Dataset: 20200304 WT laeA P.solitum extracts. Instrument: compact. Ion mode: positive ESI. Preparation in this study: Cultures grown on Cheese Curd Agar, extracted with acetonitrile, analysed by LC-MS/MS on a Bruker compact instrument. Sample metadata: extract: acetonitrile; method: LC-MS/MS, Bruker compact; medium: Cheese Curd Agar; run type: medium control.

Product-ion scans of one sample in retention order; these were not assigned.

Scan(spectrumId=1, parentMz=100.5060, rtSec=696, mz=[96.938, 97.950, 98.957, 98.981], intensity=[656, 765, 999, 562])

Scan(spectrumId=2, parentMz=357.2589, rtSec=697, mz=[105.030, 113.970, 115.956, 116.077, 131.929, 171.016, 173.992, 176.149, 202.890, 208.984, 214.085, 227.114, 258.887, 279.095, 338.338, 338.374, 339.346, 357.263], intensity=[394, 173, 151, 143, 256, 148, 146, 176, 153, 161, 163, 146, 168, 168, 156, 166, 191, 999])

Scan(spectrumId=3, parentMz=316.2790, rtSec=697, mz=[97.967, 101.107, 106.086, 109.102, 113.963, 116.069, 117.073, 134.082, 134.109, 149.059, 154.002, 192.839, 208.837, 225.043, 244.859, 255.234, 256.227, 298.281], intensity=[141, 166, 775, 125, 122, 999, 160, 459, 123, 143, 127, 203, 274, 330, 266, 349, 174, 251])

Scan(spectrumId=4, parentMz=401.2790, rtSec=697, mz=[105.031, 114.095, 121.100, 148.011, 165.133, 173.872, 181.201, 201.867, 233.964, 240.935, 266.931, 277.199, 283.262, 291.052, 321.112, 336.814, 338.328, 343.174], intensity=[141, 144, 144, 139, 175, 165, 141, 223, 132, 173, 144, 141, 999, 137, 161, 137, 165, 161])

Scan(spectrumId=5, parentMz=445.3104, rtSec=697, mz=[149.050, 157.130, 163.953, 178.014, 195.983, 199.988, 204.888, 207.031, 225.047, 251.924, 259.060, 298.271, 303.151, 341.019, 359.039, 364.354, 370.189, 445.308], intensity=[81, 104, 103, 83, 165, 88, 84, 217, 120, 87, 88, 197, 100, 147, 99, 146, 98, 999])

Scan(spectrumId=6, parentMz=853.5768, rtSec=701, mz=[117.097, 318.236, 368.182, 386.149, 448.329, 512.527, 654.375, 658.299], intensity=[637, 715, 663, 999, 560, 517, 560, 525])

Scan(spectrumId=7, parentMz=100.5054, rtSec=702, mz=[95.951, 96.008, 97.959, 98.941, 98.959], intensity=[493, 780, 602, 452, 999])

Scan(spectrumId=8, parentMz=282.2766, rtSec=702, mz=[95.085, 97.065, 97.100, 105.069, 107.087, 107.107, 109.103, 111.097, 126.975, 130.974, 149.017, 157.014, 172.990, 178.930, 180.077, 190.874, 226.223, 275.956], intensity=[999, 204, 737, 154, 325, 109, 274, 187, 136, 126, 325, 175, 140, 117, 124, 167, 113, 119])

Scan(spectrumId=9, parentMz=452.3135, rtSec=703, mz=[101.096, 107.071, 111.043, 127.113, 145.120, 155.069, 156.076, 157.082, 163.132, 164.131, 173.084, 181.012, 213.186, 217.107, 255.155, 261.130, 317.196, 318.198], intensity=[191, 110, 212, 74, 284, 999, 74, 363, 543, 95, 146, 72, 106, 164, 164, 81, 130, 69])

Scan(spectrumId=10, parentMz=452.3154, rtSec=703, mz=[101.100, 107.075, 111.041, 145.122, 155.068, 157.086, 157.105, 163.132, 173.079, 213.180, 217.095, 224.098, 261.122, 286.317, 306.065, 317.195, 317.229, 364.748], intensity=[132, 99, 294, 400, 999, 206, 108, 561, 183, 106, 169, 100, 100, 85, 85, 373, 96, 116])

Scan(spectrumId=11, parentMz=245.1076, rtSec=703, mz=[100.019, 114.955, 116.951, 116.972, 128.000, 147.013, 160.974, 161.978, 162.993, 168.993, 173.019, 178.987, 181.000, 191.037, 209.043, 217.049, 235.060, 236.063], intensity=[160, 554, 226, 251, 160, 253, 249, 197, 269, 158, 206, 172, 255, 348, 163, 999, 490, 287])

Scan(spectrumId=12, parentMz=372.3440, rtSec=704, mz=[95.087, 97.099, 107.083, 109.102, 110.102, 111.080, 111.113, 121.113, 123.117, 133.096, 137.093, 137.135, 147.118, 155.143, 163.970, 165.162, 185.016, 321.326], intensity=[999, 765, 191, 364, 194, 154, 168, 137, 233, 166, 143, 170, 147, 147, 141, 225, 147, 154])

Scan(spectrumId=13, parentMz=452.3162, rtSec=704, mz=[101.094, 107.069, 111.040, 112.045, 121.088, 145.122, 146.129, 155.070, 157.083, 163.130, 165.019, 217.050, 217.107, 231.097, 261.141, 300.797, 307.050, 356.784], intensity=[358, 300, 221, 216, 184, 230, 135, 999, 184, 416, 149, 158, 190, 230, 223, 139, 137, 156])

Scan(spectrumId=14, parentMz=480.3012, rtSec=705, mz=[96.050, 109.099, 119.079, 125.094, 149.031, 155.010, 170.126, 181.015, 207.025, 241.169, 292.753, 308.301, 316.133, 317.809, 329.134, 339.288, 340.297, 361.257], intensity=[142, 135, 122, 175, 117, 129, 160, 115, 157, 140, 124, 164, 146, 126, 129, 999, 346, 115])

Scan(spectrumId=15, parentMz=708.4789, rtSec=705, mz=[113.130, 121.063, 131.069, 133.086, 147.079, 165.088, 175.096, 177.111, 191.117, 210.116, 233.193, 246.879, 255.154, 275.199, 275.239, 277.212, 278.218, 321.236], intensity=[310, 403, 292, 999, 246, 430, 170, 418, 147, 188, 802, 153, 168, 155, 161, 980, 157, 215])

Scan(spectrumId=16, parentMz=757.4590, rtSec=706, mz=[153.088, 185.089, 262.059, 270.058, 362.783, 426.804, 473.359, 476.988, 509.174, 522.438, 545.205, 549.122, 573.866, 578.554, 600.771, 624.018, 638.317, 741.481], intensity=[692, 579, 579, 613, 590, 624, 624, 590, 602, 636, 692, 579, 874, 613, 670, 658, 590, 999])

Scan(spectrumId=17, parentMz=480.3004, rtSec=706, mz=[143.106, 202.154, 209.941, 225.859, 243.015, 243.882, 247.129, 248.891, 256.920, 277.221, 288.812, 339.293, 339.333, 340.291, 340.349, 375.921, 396.025, 474.849], intensity=[129, 127, 139, 165, 167, 136, 141, 158, 124, 220, 177, 999, 368, 143, 146, 146, 139, 124])

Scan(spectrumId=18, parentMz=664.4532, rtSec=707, mz=[121.068, 131.071, 133.086, 147.077, 165.091, 175.113, 177.110, 178.112, 193.118, 209.113, 210.114, 233.185, 233.236, 234.209, 259.209, 277.216, 278.213, 593.713], intensity=[121, 88, 856, 95, 367, 84, 535, 75, 138, 94, 108, 620, 79, 87, 78, 999, 139, 90])

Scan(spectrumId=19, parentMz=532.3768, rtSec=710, mz=[119.048, 121.063, 133.084, 147.083, 158.016, 163.103, 165.090, 177.114, 191.106, 209.116, 233.190, 234.188, 254.150, 277.214, 278.221, 315.180, 359.205, 403.244], intensity=[89, 662, 999, 136, 78, 143, 615, 469, 85, 111, 799, 183, 88, 845, 225, 78, 79, 162])

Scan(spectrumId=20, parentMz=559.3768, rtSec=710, mz=[119.050, 121.066, 133.084, 147.078, 149.092, 165.092, 177.116, 209.118, 214.199, 233.188, 234.192, 259.204, 262.893, 264.879, 277.214, 278.230, 381.793, 386.340], intensity=[139, 421, 868, 275, 117, 363, 113, 148, 111, 999, 148, 111, 113, 120, 569, 128, 129, 115])

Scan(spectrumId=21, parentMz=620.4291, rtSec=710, mz=[121.065, 133.086, 165.092, 166.091, 177.112, 178.123, 191.110, 209.117, 233.189, 234.187, 259.206, 277.214, 278.225, 303.231, 321.248, 322.244, 430.078, 539.997], intensity=[211, 999, 320, 122, 209, 122, 150, 137, 875, 299, 106, 792, 170, 99, 123, 99, 99, 95])

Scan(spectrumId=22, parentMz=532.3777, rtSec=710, mz=[121.064, 122.068, 133.086, 134.090, 147.079, 149.096, 165.090, 166.095, 177.115, 209.112, 210.117, 233.190, 234.193, 277.216, 278.223, 321.243, 359.251, 403.237], intensity=[576, 62, 900, 84, 289, 116, 578, 83, 252, 235, 83, 880, 169, 999, 145, 169, 67, 109])

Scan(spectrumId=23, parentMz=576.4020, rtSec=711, mz=[121.063, 133.086, 147.081, 165.090, 167.100, 177.118, 209.115, 210.118, 221.145, 233.193, 234.191, 253.144, 277.212, 278.216, 318.788, 321.234, 359.204, 472.317], intensity=[491, 975, 203, 654, 82, 291, 127, 88, 164, 661, 197, 129, 999, 240, 103, 95, 82, 97])

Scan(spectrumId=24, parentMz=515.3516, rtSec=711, mz=[115.959, 121.064, 133.083, 147.077, 147.098, 148.093, 149.094, 163.110, 165.094, 177.140, 233.189, 259.204, 277.213, 278.211, 302.255, 345.120, 373.934, 422.077], intensity=[124, 999, 333, 356, 120, 143, 143, 114, 343, 99, 868, 99, 680, 170, 107, 103, 91, 103])

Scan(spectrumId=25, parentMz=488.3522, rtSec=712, mz=[121.064, 133.085, 147.078, 149.094, 149.136, 163.108, 165.089, 166.095, 177.113, 191.110, 209.118, 233.192, 234.194, 271.158, 277.213, 278.221, 315.170, 359.217], intensity=[999, 890, 258, 134, 71, 85, 785, 131, 305, 91, 146, 936, 154, 85, 916, 221, 66, 116])

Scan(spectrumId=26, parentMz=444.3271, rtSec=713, mz=[105.032, 121.065, 122.068, 133.084, 137.059, 147.078, 149.040, 165.090, 166.092, 177.111, 178.134, 232.181, 233.188, 235.026, 277.216, 315.187, 349.797, 365.202], intensity=[180, 999, 167, 453, 71, 334, 97, 648, 101, 119, 72, 70, 322, 89, 300, 158, 96, 75])

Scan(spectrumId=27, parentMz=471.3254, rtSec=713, mz=[107.047, 118.080, 119.058, 119.085, 121.064, 133.086, 147.080, 165.092, 166.093, 217.197, 233.190, 263.822, 264.869, 277.217, 357.228, 383.343, 437.209, 438.281], intensity=[84, 116, 95, 102, 999, 386, 187, 719, 204, 87, 488, 94, 129, 342, 92, 85, 94, 112])

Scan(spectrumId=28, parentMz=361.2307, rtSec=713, mz=[105.034, 126.989, 129.099, 141.106, 163.075, 173.023, 173.875, 190.870, 193.085, 199.099, 207.015, 225.882, 226.889, 235.862, 267.875, 293.046, 318.140, 361.231], intensity=[623, 57, 111, 65, 278, 58, 62, 57, 63, 57, 63, 66, 58, 58, 81, 74, 120, 999])

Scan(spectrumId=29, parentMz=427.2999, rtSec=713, mz=[101.059, 118.075, 121.062, 121.104, 133.082, 135.081, 139.111, 147.078, 165.093, 177.124, 191.104, 203.129, 233.187, 309.273, 311.279, 349.137, 386.156, 393.186], intensity=[115, 113, 999, 157, 188, 108, 256, 140, 135, 189, 130, 113, 423, 305, 113, 142, 138, 169])

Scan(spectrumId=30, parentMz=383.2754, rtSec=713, mz=[95.085, 103.053, 118.078, 121.064, 130.083, 131.930, 131.969, 150.934, 151.019, 161.020, 168.009, 169.031, 173.987, 196.159, 206.197, 229.837, 233.192, 381.349], intensity=[139, 146, 165, 999, 133, 137, 114, 137, 122, 114, 120, 111, 116, 111, 114, 114, 152, 141])

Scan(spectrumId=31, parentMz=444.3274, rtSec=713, mz=[105.033, 119.088, 121.065, 121.097, 122.071, 133.087, 147.078, 163.074, 165.088, 177.111, 177.127, 209.131, 233.191, 234.190, 253.015, 277.215, 315.127, 315.183], intensity=[270, 215, 999, 164, 180, 801, 324, 203, 472, 158, 227, 188, 577, 241, 199, 442, 164, 160])

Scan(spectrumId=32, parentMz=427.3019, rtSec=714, mz=[118.077, 121.066, 121.100, 122.066, 122.112, 131.032, 133.973, 149.100, 165.105, 177.033, 185.117, 233.186, 277.214, 294.051, 309.273, 328.314, 334.227, 368.178], intensity=[263, 999, 279, 218, 164, 156, 156, 153, 242, 183, 258, 330, 166, 158, 483, 153, 196, 177])

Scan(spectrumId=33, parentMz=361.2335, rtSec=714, mz=[105.032, 113.964, 116.965, 120.080, 135.045, 141.960, 163.077, 198.851, 203.067, 217.054, 218.865, 237.853, 237.965, 249.116, 280.013, 313.189, 314.372, 361.230], intensity=[552, 117, 109, 107, 107, 127, 665, 166, 178, 123, 129, 113, 170, 154, 142, 121, 113, 999])

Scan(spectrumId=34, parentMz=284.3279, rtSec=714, mz=[95.087, 97.101, 99.979, 107.086, 111.072, 113.965, 115.041, 135.088, 135.120, 145.071, 147.041, 149.135, 159.978, 160.983, 161.851, 180.966, 185.024, 205.015], intensity=[551, 999, 588, 897, 709, 775, 551, 542, 878, 672, 616, 542, 523, 747, 551, 532, 831, 663])

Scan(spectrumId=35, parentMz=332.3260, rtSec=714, mz=[97.097, 119.082, 125.043, 156.120, 157.976, 161.984, 172.860, 186.880, 193.130, 193.865, 206.876, 206.966, 208.880, 218.864, 240.266, 241.281, 248.861, 332.330], intensity=[92, 108, 87, 92, 85, 118, 154, 119, 111, 110, 96, 93, 136, 150, 999, 134, 103, 183])

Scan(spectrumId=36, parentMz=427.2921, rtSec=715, mz=[113.961, 121.067, 139.079, 139.111, 147.086, 165.089, 185.117, 186.116, 203.125, 233.189, 277.220, 309.280, 310.290, 319.109, 350.192, 386.146, 386.205, 409.366], intensity=[104, 199, 114, 582, 115, 223, 357, 107, 168, 217, 141, 999, 126, 115, 108, 292, 127, 107])

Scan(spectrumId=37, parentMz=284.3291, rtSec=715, mz=[95.082, 96.089, 97.098, 100.076, 109.102, 112.989, 118.961, 121.100, 129.978, 150.973, 161.102, 183.011, 185.019, 185.100, 190.875, 207.831, 267.074, 284.326], intensity=[180, 77, 132, 129, 92, 105, 73, 113, 76, 70, 72, 70, 82, 71, 134, 78, 73, 999])

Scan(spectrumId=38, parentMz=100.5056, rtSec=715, mz=[97.928, 98.972], intensity=[649, 999])

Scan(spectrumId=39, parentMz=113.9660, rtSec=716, mz=[96.007, 98.996, 100.955, 103.951, 104.957, 105.946, 106.013, 107.010, 113.962], intensity=[227, 175, 999, 105, 170, 310, 142, 207, 225])

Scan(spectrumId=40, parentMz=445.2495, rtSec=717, mz=[99.048, 121.065, 133.087, 147.068, 149.036, 165.089, 171.010, 185.115, 189.013, 203.126, 277.230, 301.135, 315.180, 333.125, 339.143, 341.014, 359.035, 443.280], intensity=[371, 999, 677, 579, 492, 862, 426, 672, 961, 388, 612, 508, 437, 688, 366, 437, 371, 890])

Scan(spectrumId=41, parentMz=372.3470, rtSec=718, mz=[95.085, 97.101, 107.082, 109.102, 123.115, 124.112, 133.098, 137.958, 149.020, 195.996, 200.861, 201.859, 266.994, 283.260, 284.273, 285.006, 310.310, 325.329], intensity=[323, 147, 68, 79, 56, 89, 61, 50, 49, 55, 55, 54, 52, 999, 98, 50, 79, 153])

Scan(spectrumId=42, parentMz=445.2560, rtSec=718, mz=[105.029, 121.066, 133.087, 147.061, 165.092, 167.067, 185.115, 189.012, 189.043, 190.025, 211.039, 223.054, 235.965, 301.146, 333.135, 334.136, 359.023, 445.254], intensity=[188, 441, 180, 183, 300, 165, 588, 320, 183, 218, 203, 205, 168, 160, 586, 185, 225, 999])

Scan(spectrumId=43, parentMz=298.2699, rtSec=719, mz=[95.085, 97.064, 107.083, 109.102, 111.082, 119.082, 121.101, 121.956, 123.083, 123.116, 133.100, 135.078, 135.119, 149.997, 155.106, 180.878, 183.129, 256.270], intensity=[999, 226, 335, 641, 190, 338, 575, 138, 147, 210, 195, 245, 315, 179, 183, 159, 143, 163])

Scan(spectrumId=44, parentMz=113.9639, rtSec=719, mz=[99.946, 100.956, 103.944, 104.952, 105.957, 107.943, 110.942, 111.945], intensity=[765, 915, 999, 383, 355, 812, 616, 448])

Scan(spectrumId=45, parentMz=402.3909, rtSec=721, mz=[106.085, 121.068, 121.099, 132.102, 149.022, 150.111, 151.112, 208.877, 226.046, 283.266, 311.299, 340.362, 358.359, 358.384, 359.370, 360.363, 382.009, 402.391], intensity=[46, 65, 55, 472, 58, 607, 70, 46, 42, 107, 67, 63, 157, 120, 74, 42, 49, 999])

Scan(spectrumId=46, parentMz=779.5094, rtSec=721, mz=[119.084, 127.125, 207.018, 240.973, 339.217, 377.141, 386.134, 432.527, 478.756, 500.608, 548.881, 552.083, 583.412, 584.408, 585.092, 593.905, 595.262, 779.513], intensity=[51, 68, 64, 59, 65, 60, 53, 55, 70, 55, 58, 83, 63, 65, 58, 67, 53, 999])

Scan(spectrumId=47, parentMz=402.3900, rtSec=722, mz=[107.084, 108.056, 113.966, 132.101, 133.100, 150.112, 150.133, 151.116, 217.058, 247.010, 264.994, 283.266, 284.275, 311.291, 358.363, 359.389, 382.161, 402.389], intensity=[65, 60, 62, 623, 149, 302, 102, 66, 67, 64, 69, 234, 74, 62, 237, 70, 82, 999])

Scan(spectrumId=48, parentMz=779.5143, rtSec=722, mz=[101.058, 102.061, 114.101, 282.990, 283.015, 332.847, 372.250, 415.208, 477.347, 482.249, 499.798, 528.541, 546.461, 558.764, 633.110, 670.694, 697.578, 779.512], intensity=[64, 79, 46, 50, 47, 50, 60, 47, 61, 48, 48, 47, 48, 50, 47, 48, 48, 999])

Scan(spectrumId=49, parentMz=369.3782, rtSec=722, mz=[95.085, 109.101, 113.965, 123.113, 133.102, 165.128, 201.864, 203.872, 205.853, 210.115, 211.860, 213.890, 229.118, 267.011, 283.261, 285.014, 324.327, 325.333], intensity=[200, 90, 62, 86, 108, 67, 81, 100, 56, 78, 59, 57, 69, 59, 124, 59, 999, 430])

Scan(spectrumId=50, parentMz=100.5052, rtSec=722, mz=[95.951, 97.937, 98.938, 98.960], intensity=[999, 643, 617, 626])

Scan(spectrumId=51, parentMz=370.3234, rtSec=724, mz=[95.087, 101.061, 109.102, 137.131, 147.111, 151.024, 201.862, 283.269, 285.009, 299.059, 324.325, 325.329, 326.335], intensity=[84, 52, 43, 31, 30, 39, 42, 106, 38, 40, 999, 220, 55])

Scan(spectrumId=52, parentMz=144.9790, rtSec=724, mz=[98.909, 100.931, 103.953, 105.951, 106.002, 106.017, 116.973, 118.970, 121.968, 122.021, 122.975, 123.957, 128.966, 131.964, 133.958, 134.012, 135.981, 143.073], intensity=[86, 101, 218, 211, 129, 96, 144, 103, 999, 127, 115, 240, 96, 697, 283, 170, 170, 132])

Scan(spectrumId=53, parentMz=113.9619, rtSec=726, mz=[98.007, 98.945, 99.965, 100.936, 103.950, 104.951, 105.939, 106.948, 107.939], intensity=[666, 878, 651, 515, 908, 999, 454, 500, 484])

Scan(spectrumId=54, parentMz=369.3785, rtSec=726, mz=[95.084, 97.074, 107.089, 109.099, 115.982, 133.101, 135.128, 142.120, 175.020, 188.926, 201.863, 283.281, 314.806, 324.326, 325.329, 326.321, 367.235, 369.382], intensity=[56, 62, 52, 49, 38, 59, 36, 37, 46, 45, 110, 56, 38, 999, 225, 56, 38, 39])

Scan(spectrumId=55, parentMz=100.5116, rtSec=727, mz=[95.954, 97.932, 98.961], intensity=[491, 545, 999])

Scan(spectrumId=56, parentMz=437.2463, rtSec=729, mz=[95.086, 113.097, 116.054, 127.113, 135.003, 149.021, 149.056, 150.024, 159.098, 165.018, 180.024, 181.013, 201.866, 232.038, 252.064, 350.175, 352.199, 368.194], intensity=[163, 645, 147, 110, 80, 999, 72, 186, 93, 242, 108, 99, 104, 84, 85, 89, 97, 107])

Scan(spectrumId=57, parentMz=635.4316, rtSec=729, mz=[133.085, 169.038, 213.028, 241.045, 262.083, 267.160, 309.293, 330.329, 353.227, 393.401, 407.801, 413.292, 441.288, 450.778, 482.213, 482.693, 511.230, 635.440], intensity=[57, 44, 44, 41, 54, 52, 60, 42, 43, 47, 71, 45, 44, 47, 45, 41, 41, 999])

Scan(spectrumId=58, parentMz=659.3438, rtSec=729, mz=[133.086, 200.877, 318.247, 320.257, 320.801, 337.912, 366.134, 379.049, 379.768, 386.987, 404.061, 415.052, 421.974, 441.765, 481.678, 519.252, 521.446, 659.351], intensity=[85, 52, 53, 77, 56, 58, 54, 54, 69, 56, 56, 53, 54, 54, 57, 69, 54, 999])

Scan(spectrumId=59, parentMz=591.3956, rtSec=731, mz=[122.059, 149.045, 164.105, 221.098, 238.828, 267.144, 301.124, 353.376, 355.073, 367.160, 375.794, 388.421, 405.384, 424.409, 431.273, 465.688, 552.654, 567.158], intensity=[416, 583, 379, 401, 452, 999, 459, 452, 525, 496, 474, 408, 401, 481, 452, 613, 379, 387])

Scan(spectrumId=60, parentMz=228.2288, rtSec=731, mz=[97.968, 99.966, 100.931, 111.041, 113.964, 116.975, 117.979, 118.940, 118.969, 126.969, 127.975, 128.943, 128.960, 129.973, 136.953, 140.990, 166.981, 198.974], intensity=[592, 239, 288, 364, 698, 679, 456, 999, 483, 543, 277, 404, 396, 225, 342, 250, 288, 269])

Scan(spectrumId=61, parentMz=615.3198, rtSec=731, mz=[129.074, 133.086, 144.085, 156.179, 256.797, 269.141, 294.089, 318.237, 319.100, 319.234, 320.271, 337.235, 347.063, 375.937, 425.262, 440.785, 455.114, 567.379], intensity=[341, 274, 265, 287, 257, 274, 270, 999, 270, 371, 738, 278, 257, 337, 270, 299, 265, 257])

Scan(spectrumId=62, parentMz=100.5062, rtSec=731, mz=[95.952, 96.005, 97.937, 98.954, 98.985], intensity=[999, 443, 278, 592, 450])

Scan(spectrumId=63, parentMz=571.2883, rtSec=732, mz=[134.085, 177.116, 184.124, 249.108, 302.040, 347.225, 358.272, 363.028, 365.848, 377.037, 403.825, 405.815, 430.756, 439.935, 447.006, 468.296, 513.754, 525.826], intensity=[782, 973, 717, 871, 782, 743, 883, 807, 935, 730, 999, 756, 769, 845, 820, 743, 756, 743])

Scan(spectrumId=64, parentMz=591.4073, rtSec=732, mz=[149.025, 188.077, 229.181, 254.111, 267.148, 303.033, 318.791, 337.795, 348.889, 350.851, 368.885, 372.164, 375.103, 412.944, 438.000, 464.974, 492.994, 591.402], intensity=[75, 95, 83, 79, 157, 74, 73, 77, 72, 80, 86, 71, 81, 93, 78, 72, 69, 999])

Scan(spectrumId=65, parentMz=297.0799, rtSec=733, mz=[95.085, 97.066, 97.100, 107.084, 109.099, 118.983, 121.099, 123.079, 131.082, 135.112, 147.117, 225.044, 248.985, 265.027, 267.003, 268.993, 282.043, 283.024], intensity=[746, 223, 328, 326, 811, 182, 357, 176, 245, 217, 184, 464, 588, 413, 999, 340, 213, 385])

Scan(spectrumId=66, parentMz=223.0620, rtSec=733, mz=[95.974, 96.972, 97.968, 98.971, 100.955, 113.963, 116.973, 117.978, 126.966, 145.989, 151.026, 189.025, 191.000, 192.004, 196.975, 207.029, 207.047, 209.013], intensity=[85, 74, 999, 72, 66, 330, 132, 90, 229, 78, 106, 79, 359, 111, 74, 98, 117, 423])

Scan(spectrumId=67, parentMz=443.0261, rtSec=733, mz=[222.963, 232.951, 278.957, 280.945, 294.992, 296.974, 296.995, 298.953, 324.987, 341.012, 359.032, 394.936, 396.944, 410.966, 411.962, 411.999, 412.954, 427.000], intensity=[256, 245, 231, 209, 220, 237, 297, 248, 382, 382, 371, 350, 209, 999, 264, 278, 586, 473])

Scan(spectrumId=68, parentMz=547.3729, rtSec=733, mz=[124.034, 133.031, 267.145, 308.805, 325.938, 331.163, 332.271, 349.886, 358.015, 413.264, 427.026, 436.440, 468.437, 502.060, 519.391, 532.940, 545.405, 547.380], intensity=[47, 52, 104, 49, 51, 74, 48, 84, 48, 96, 49, 47, 51, 47, 51, 69, 61, 999])

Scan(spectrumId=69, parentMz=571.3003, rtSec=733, mz=[95.086, 103.075, 127.108, 131.069, 165.159, 189.052, 200.106, 298.011, 347.086, 355.368, 365.884, 378.045, 384.965, 419.488, 436.964, 476.859, 533.025, 571.295], intensity=[76, 60, 62, 58, 58, 58, 62, 64, 60, 58, 65, 70, 59, 66, 76, 92, 101, 999])

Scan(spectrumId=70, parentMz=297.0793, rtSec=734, mz=[95.084, 97.100, 105.069, 107.087, 109.102, 111.080, 119.085, 121.101, 225.040, 248.988, 249.988, 250.988, 265.020, 266.998, 268.003, 281.049, 283.030, 284.030], intensity=[999, 200, 228, 272, 226, 191, 273, 194, 261, 512, 261, 200, 505, 538, 210, 594, 603, 188])

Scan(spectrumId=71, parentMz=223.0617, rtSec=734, mz=[96.937, 96.969, 97.968, 100.933, 113.962, 116.970, 117.980, 118.939, 126.966, 127.976, 128.941, 133.013, 191.001, 192.000, 193.000, 207.034, 207.062, 209.013], intensity=[86, 151, 999, 144, 182, 242, 107, 78, 167, 94, 102, 111, 487, 128, 97, 357, 78, 250])

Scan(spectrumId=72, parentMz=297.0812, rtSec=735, mz=[97.103, 107.087, 107.099, 109.099, 119.085, 119.950, 121.101, 144.960, 153.129, 155.145, 225.044, 234.121, 248.990, 265.025, 266.017, 266.999, 281.049, 283.027], intensity=[668, 217, 225, 999, 233, 189, 404, 189, 422, 228, 243, 194, 223, 658, 254, 350, 215, 435])

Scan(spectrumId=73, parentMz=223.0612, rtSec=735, mz=[96.937, 97.064, 97.968, 113.963, 116.946, 116.973, 118.943, 124.949, 126.964, 128.949, 132.961, 141.957, 151.020, 154.032, 191.001, 207.026, 208.026, 209.016], intensity=[113, 61, 999, 255, 55, 226, 53, 66, 68, 43, 72, 80, 88, 49, 114, 63, 65, 232])

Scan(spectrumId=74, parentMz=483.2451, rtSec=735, mz=[186.084, 257.050, 294.995, 296.982, 371.119, 395.962, 401.033, 410.967, 411.968, 412.941, 426.997, 428.008, 428.986, 440.999, 445.031, 446.012, 447.024, 483.249], intensity=[53, 36, 48, 29, 28, 38, 33, 85, 45, 30, 161, 74, 49, 28, 47, 32, 52, 999])
